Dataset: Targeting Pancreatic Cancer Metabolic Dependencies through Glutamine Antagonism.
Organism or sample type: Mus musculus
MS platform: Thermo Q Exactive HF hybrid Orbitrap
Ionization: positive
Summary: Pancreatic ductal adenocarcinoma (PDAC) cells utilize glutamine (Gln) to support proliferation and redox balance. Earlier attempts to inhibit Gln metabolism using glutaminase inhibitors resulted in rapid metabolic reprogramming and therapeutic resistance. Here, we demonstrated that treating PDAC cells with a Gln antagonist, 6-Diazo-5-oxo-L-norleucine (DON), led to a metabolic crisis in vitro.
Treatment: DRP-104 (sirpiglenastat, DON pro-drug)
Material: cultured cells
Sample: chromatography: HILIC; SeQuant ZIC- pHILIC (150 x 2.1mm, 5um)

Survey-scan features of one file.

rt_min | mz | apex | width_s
11.07 | 98.984 | 1.8e5 | 6
11.07 | 157.074 | 1.8e5 | 15
11.07 | 78.053 | 1.3e5 | 17
11.07 | 121.905 | 9.6e4 | 23
11.07 | 87.269 | 6.8e4 | 22
11.09 | 78.031 | 2.0e5 | 8
11.09 | 156.112 | 9.1e4 | 10
11.09 | 88.060 | 9.1e4 | 14
11.09 | 349.066 | 7.4e4 | 12
11.09 | 111.055 | 6.5e4 | 29
11.09 | 91.030 | 4.8e4 | 26
11.11 | 132.057 | 1.8e5 | 18
11.11 | 100.056 | 1.5e5 | 25
11.11 | 121.893 | 1.3e5 | 24
11.11 | 376.174 | 1.2e5 | 16
11.11 | 228.195 | 1.2e5 | 5
11.11 | 284.079 | 1.2e5 | 8
11.11 | 217.129 | 1.1e5 | 6
11.11 | 167.092 | 1.0e5 | 13
11.11 | 686.096 | 9.7e4 | 10
11.11 | 156.041 | 8.8e4 | 14
11.11 | 239.139 | 8.1e4 | 32
11.11 | 163.133 | 7.3e4 | 9
11.13 | 426.046 | 2.4e5 | 10
11.13 | 768.120 | 1.4e5 | 14
11.13 | 165.127 | 1.1e5 | 6
11.13 | 365.206 | 8.5e4 | 111
11.13 | 448.028 | 4.7e4 | 11
11.16 | 178.059 | 1.8e5 | 15
11.16 | 212.150 | 1.7e5 | 15
11.16 | 93.045 | 1.6e5 | 22
11.16 | 247.050 | 1.6e5 | 11
11.16 | 165.126 | 1.2e5 | 20
11.16 | 392.033 | 1.0e5 | 11
11.16 | 391.283 | 9.6e4 | 17
11.16 | 382.078 | 6.6e4 | 8
11.16 | 121.877 | 6.6e4 | 11
11.16 | 127.050 | 6.1e4 | 13
11.16 | 770.603 | 5.3e4 | 49
11.16 | 111.069 | 5.2e4 | 8
